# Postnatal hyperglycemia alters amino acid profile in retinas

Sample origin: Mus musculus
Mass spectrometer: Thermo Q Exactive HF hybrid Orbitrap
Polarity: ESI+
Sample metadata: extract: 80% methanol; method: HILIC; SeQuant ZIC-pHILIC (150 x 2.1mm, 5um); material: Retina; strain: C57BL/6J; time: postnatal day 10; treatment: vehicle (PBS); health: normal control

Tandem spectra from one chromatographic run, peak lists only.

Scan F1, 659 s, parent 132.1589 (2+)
m/z (Th) = 90.0556
Abund = 100

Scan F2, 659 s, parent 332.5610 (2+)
m/z (Th) = 80.0500, 97.0291, 123.0556, 136.0620, 216.2651, 216.2901, 232.0834, 428.0378
Abund = 8, 13, 100, 65, 8, 5, 7, 21

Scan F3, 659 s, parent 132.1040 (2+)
m/z (Th) = 90.0555
Abund = 100

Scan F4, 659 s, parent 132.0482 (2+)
m/z (Th) = 87.0559, 90.0555
Abund = 4, 100

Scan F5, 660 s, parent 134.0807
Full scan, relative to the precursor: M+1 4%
m/z (Th) = 91.0588, 92.0598, 134.0813
Abund = 14, 100, 76

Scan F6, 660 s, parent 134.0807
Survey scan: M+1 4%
m/z (Th) = 91.0587, 92.0597, 134.0813
Abund = 14, 100, 77

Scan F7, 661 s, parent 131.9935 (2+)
m/z (Th) = 90.0555
Abund = 100

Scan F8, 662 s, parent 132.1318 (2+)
m/z (Th) = 90.0555
Abund = 100

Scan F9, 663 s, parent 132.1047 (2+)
m/z (Th) = 90.0555
Abund = 100

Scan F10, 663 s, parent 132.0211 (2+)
m/z (Th) = 90.0555
Abund = 100

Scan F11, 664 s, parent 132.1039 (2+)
m/z (Th) = 90.0555
Abund = 100

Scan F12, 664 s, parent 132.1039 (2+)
m/z (Th) = 90.0555
Abund = 100

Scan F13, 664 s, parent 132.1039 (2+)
m/z (Th) = 90.0555
Abund = 100

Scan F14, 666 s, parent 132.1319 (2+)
m/z (Th) = 90.0555
Abund = 100

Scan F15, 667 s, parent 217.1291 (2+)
m/z (Th) = 60.0564, 70.0658, 71.0498, 72.0814, 74.0244, 112.0870, 113.0712, 115.0870, 116.0710, 157.0970, 158.0811, 158.0931, 175.1199, 199.1189, 200.1029, 215.3476, 217.1296
Abund = 5, 39, 7, 3, 3, 3, 6, 5, 4, 10, 18, 4, 6, 2, 17, 7, 100

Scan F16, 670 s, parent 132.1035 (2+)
m/z (Th) = 90.0555
Abund = 100

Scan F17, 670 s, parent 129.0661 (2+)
m/z (Th) = 56.0503, 83.0610, 129.0661
Abund = 5, 100, 27

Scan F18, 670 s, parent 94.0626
m/z (Th) = 50.9270, 94.0623
Abund = 58, 100

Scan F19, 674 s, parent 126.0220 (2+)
m/z (Th) = 108.0118, 108.9959, 126.0221
Abund = 53, 3, 100

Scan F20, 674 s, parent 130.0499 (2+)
m/z (Th) = 56.0502, 84.0450, 85.0290, 130.0500
Abund = 6, 100, 5, 23

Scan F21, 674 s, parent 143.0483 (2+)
m/z (Th) = 51.3870, 56.5335, 68.0632, 100.5279, 126.0219, 157.0763
Abund = 51, 54, 62, 67, 100, 59

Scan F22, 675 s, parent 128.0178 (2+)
m/z (Th) = 108.0121, 110.0077, 128.0178
Abund = 3, 54, 100

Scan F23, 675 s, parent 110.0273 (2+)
m/z (Th) = 56.0502, 81.0454, 83.0610, 92.0170, 93.0453, 110.0275
Abund = 22, 9, 100, 65, 67, 42

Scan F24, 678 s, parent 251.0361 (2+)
m/z (Th) = 108.0118, 126.0221
Abund = 5, 100

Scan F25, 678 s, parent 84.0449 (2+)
m/z (Th) = 56.0502, 84.0450
Abund = 55, 100

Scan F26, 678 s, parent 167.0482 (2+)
m/z (Th) = 108.0118, 126.0221
Abund = 11, 100

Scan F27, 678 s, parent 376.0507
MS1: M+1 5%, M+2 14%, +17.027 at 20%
m/z (Th) = 108.0120, 126.0221, 251.0368
Abund = 8, 100, 56

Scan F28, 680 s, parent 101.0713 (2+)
m/z (Th) = 56.0503, 84.0450
Abund = 36, 100

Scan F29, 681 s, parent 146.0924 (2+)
m/z (Th) = 60.0564, 69.0341, 86.0607, 87.0447, 104.0709, 111.0557, 128.0819, 129.0660, 146.0925
Abund = 17, 7, 50, 78, 15, 6, 12, 4, 100

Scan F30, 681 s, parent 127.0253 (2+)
m/z (Th) = 85.0513, 109.0162, 109.9991, 127.0264
Abund = 3, 46, 3, 100
